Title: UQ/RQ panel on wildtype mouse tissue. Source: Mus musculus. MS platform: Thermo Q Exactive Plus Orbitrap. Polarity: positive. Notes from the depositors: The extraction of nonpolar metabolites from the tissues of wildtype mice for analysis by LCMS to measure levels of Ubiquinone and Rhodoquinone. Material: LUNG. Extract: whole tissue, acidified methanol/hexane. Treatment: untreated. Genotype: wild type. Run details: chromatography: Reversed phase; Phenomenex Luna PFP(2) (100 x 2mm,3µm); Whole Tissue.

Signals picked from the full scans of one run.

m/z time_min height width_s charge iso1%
787.596 0.03 6.0e4 1 - -
798.599 0.06 2.6e4 3 - -
762.548 0.08 6.5e4 2 - -
770.564 0.08 4.2e4 1 - -
818.603 0.08 2.5e4 10 - -
787.595 0.10 6.1e4 4 - -
832.615 0.10 2.6e4 12 - -
798.586 0.10 2.4e4 2 - -
787.616 0.13 6.2e4 1 - -
798.582 0.14 2.4e4 3 - -
835.606 0.16 3.6e4 2 - -
815.686 0.16 3.6e4 1 - -
885.553 0.17 2.4e4 2 - -
835.633 0.17 3.1e4 1 - -
822.594 0.17 2.4e4 11 - -
719.563 0.18 2.5e4 4 - -
816.578 0.18 2.5e4 5 - -
834.490 0.19 2.3e4 9 1 60
762.547 0.19 6.5e4 5 - -
787.616 0.20 6.0e4 3 - -
815.555 0.21 4.7e4 11 - -
812.659 0.23 4.4e4 3 - -
812.661 0.28 4.4e4 2 - -
787.616 0.28 6.0e4 2 - -
816.576 0.29 2.4e4 6 - -
680.482 0.30 6.1e4 2 - -
641.367 0.30 5.9e4 2 - -
729.418 0.30 4.7e4 1 - -
709.521 0.30 2.3e4 3 - -
681.487 0.31 2.6e4 2 - -
787.596 0.31 6.4e4 2 - -
818.589 0.31 2.7e4 2 - -
762.548 0.32 6.5e4 8 - -
795.573 0.32 2.7e4 13 - -
832.613 0.33 2.8e4 2 - -
762.570 0.35 6.2e4 2 - -
763.543 0.35 3.1e4 1 - -
822.595 0.41 2.4e4 7 - -
763.540 0.41 2.9e4 2 - -
801.690 0.41 2.3e4 6 - -
704.561 0.41 2.7e4 2 - -
772.578 0.44 5.6e4 4 - -
680.485 0.45 4.4e4 3 1 40
864.568 0.45 2.6e4 6 1 57
830.589 0.46 3.6e4 1 - -
861.517 0.46 2.5e4 1 - -
737.584 0.47 4.6e4 6 - -
830.579 0.47 4.8e4 2 - -
717.539 0.47 3.9e4 5 - -
828.549 0.47 2.9e4 3 - -
705.589 0.47 2.6e4 4 - -
885.557 0.47 2.5e4 4 - -
609.525 0.47 2.4e4 4 1 41
741.529 0.47 2.3e4 5 - -
788.633 0.47 6.1e4 1 - -
822.615 0.47 5.3e4 4 1 54
704.563 0.47 4.8e4 6 - -
816.569 0.47 4.0e4 2 - -
820.603 0.47 3.8e4 4 - -
802.567 0.47 3.5e4 7 1 55
801.695 0.47 3.1e4 5 - -
634.452 0.47 2.9e4 3 - -
722.497 0.47 2.5e4 3 - -
763.545 0.47 5.0e4 3 - -
818.602 0.47 4.8e4 5 - -
798.600 0.47 4.7e4 5 - -
773.584 0.47 4.2e4 4 - -
732.826 0.47 2.7e4 2 - -
848.614 0.47 2.5e4 3 1 48
678.481 0.47 2.3e4 3 1 50
745.571 0.48 3.9e4 4 - -
692.523 0.48 3.9e4 3 1 42
872.724 0.48 2.7e4 2 - -
817.453 0.48 4.9e4 2 - -
669.421 0.48 6.5e4 1 1 32
620.441 0.48 6.2e4 2 - -
861.502 0.48 6.0e4 2 - -
713.443 0.48 4.9e4 1 - -
665.463 0.48 3.8e4 3 - -
701.410 0.48 2.6e4 2 - -
828.557 0.48 2.9e4 1 - -
608.387 0.49 3.5e4 1 1 35
819.607 0.49 2.6e4 2 - -
876.546 0.49 2.5e4 7 - -
902.590 0.49 3.0e4 7 - -
842.562 0.49 2.5e4 3 - -
911.552 0.49 2.6e4 2 - -
885.546 0.49 2.4e4 4 1 86
763.544 0.50 3.2e4 3 - -
861.523 0.51 2.7e4 3 - -
832.610 0.51 2.4e4 2 1 46
911.560 0.52 2.4e4 3 - -
772.596 0.53 4.8e4 1 - -
815.571 0.54 2.6e4 1 - -
787.595 0.61 4.8e4 2 - -
835.606 0.61 2.6e4 1 - -
817.459 0.62 3.2e4 1 - -
625.402 0.62 2.7e4 1 - -
669.419 0.62 2.6e4 1 - -
713.441 0.62 2.5e4 1 - -
620.437 0.62 2.3e4 3 - -
816.570 0.62 2.3e4 1 - -
763.527 0.63 2.7e4 3 - -
772.580 0.63 4.1e4 1 - -
818.603 0.63 3.0e4 12 - -
727.548 0.63 5.0e4 63 - -
774.541 0.63 4.9e4 8 1 52
772.597 0.63 4.5e4 2 - -
757.564 0.63 3.5e4 4 - -
798.588 0.63 2.3e4 4 - -
743.548 0.63 2.3e4 16 - -
785.590 0.64 5.7e4 2 - -
708.533 0.65 4.8e4 4 - -
716.538 0.65 4.5e4 4 - -
785.592 0.65 6.0e4 1 - -
911.556 0.65 2.7e4 6 1 33
861.528 0.65 2.3e4 4 - -
789.533 0.66 4.6e4 17 - -
889.577 0.66 3.7e4 83 - -
729.418 0.66 3.2e4 3 - -
763.528 0.66 2.8e4 1 - -
692.525 0.66 2.8e4 45 - -
770.570 0.66 5.7e4 9 - -
772.596 0.66 5.1e4 4 - -
816.563 0.66 2.6e4 1 - -
787.616 0.66 6.5e4 5 - -
742.542 0.66 5.0e4 17 - -
704.565 0.66 2.8e4 5 - -
738.543 0.66 4.2e4 61 - -
785.639 0.67 6.5e4 6 - -
798.599 0.67 2.7e4 3 - -
822.594 0.67 2.3e4 5 - -
629.547 0.67 6.8e4 206 - -
876.542 0.67 2.3e4 6 - -
652.538 0.68 3.6e4 41 - -
763.527 0.68 2.4e4 2 - -
787.594 0.69 6.7e4 2 - -
835.628 0.70 4.6e4 16 - -
708.536 0.70 4.6e4 3 - -
834.597 0.70 6.6e4 1 - -
601.522 0.70 2.8e4 11 - -
816.575 0.71 2.8e4 4 - -
906.608 0.73 5.5e4 14 - -
708.544 0.74 3.9e4 9 - -
716.543 0.74 3.8e4 16 - -
876.550 0.75 2.8e4 6 - -
787.594 0.75 6.8e4 3 - -
772.532 0.75 4.0e4 2 1 41
744.578 0.75 3.0e4 1 - -
830.580 0.76 2.4e4 9 - -
832.608 0.76 3.3e4 11 - -
680.483 0.77 6.2e4 3 1 53
665.464 0.77 3.4e4 3 - -
816.566 0.77 2.7e4 5 - -
763.524 0.77 2.4e4 2 - -
911.556 0.77 2.5e4 21 - -
802.569 0.78 2.8e4 39 - -
858.515 0.78 4.6e4 116 - -
861.520 0.78 2.3e4 2 - -
774.539 0.78 3.9e4 9 - -
772.596 0.81 4.7e4 3 - -
818.590 0.83 2.6e4 1 - -
798.602 0.85 2.4e4 3 - -
704.552 0.86 2.3e4 2 - -
817.471 0.87 5.7e4 1 - -
620.438 0.87 5.5e4 1 - -
669.423 0.87 3.5e4 1 - -
785.637 0.88 5.2e4 1 - -
789.463 0.88 2.9e4 1 - -
816.562 0.90 2.3e4 2 - -
818.600 0.90 3.1e4 5 - -
772.593 0.90 4.2e4 3 - -
785.637 0.92 5.5e4 2 - -
739.547 0.92 2.3e4 35 - -
772.579 0.93 3.6e4 2 - -
665.464 0.94 5.5e4 4 1 24
708.507 0.94 4.6e4 1 1 54
818.606 0.96 2.6e4 3 - -
708.520 0.96 4.8e4 2 - -
835.631 0.97 3.6e4 8 - -
832.610 0.97 2.3e4 9 - -
708.528 0.97 3.9e4 3 - -
716.542 0.97 3.1e4 2 - -
774.541 0.98 3.7e4 15 - -
763.544 0.99 2.3e4 1 - -
773.439 1.00 5.5e4 1 - -
817.464 1.00 4.2e4 1 - -
625.396 1.00 3.2e4 1 - -
669.422 1.00 3.0e4 1 - -
713.445 1.00 2.8e4 1 - -
798.603 1.02 2.3e4 3 - -
688.521 1.03 2.9e4 5 1 50
680.481 1.04 6.4e4 2 1 43
773.446 1.04 3.6e4 1 - -
835.626 1.05 3.5e4 1 - -
798.591 1.05 2.3e4 1 - -
644.497 1.06 3.9e4 4 1 40
816.571 1.06 3.0e4 14 - -
818.583 1.07 2.7e4 1 - -
600.466 1.09 3.3e4 4 - -
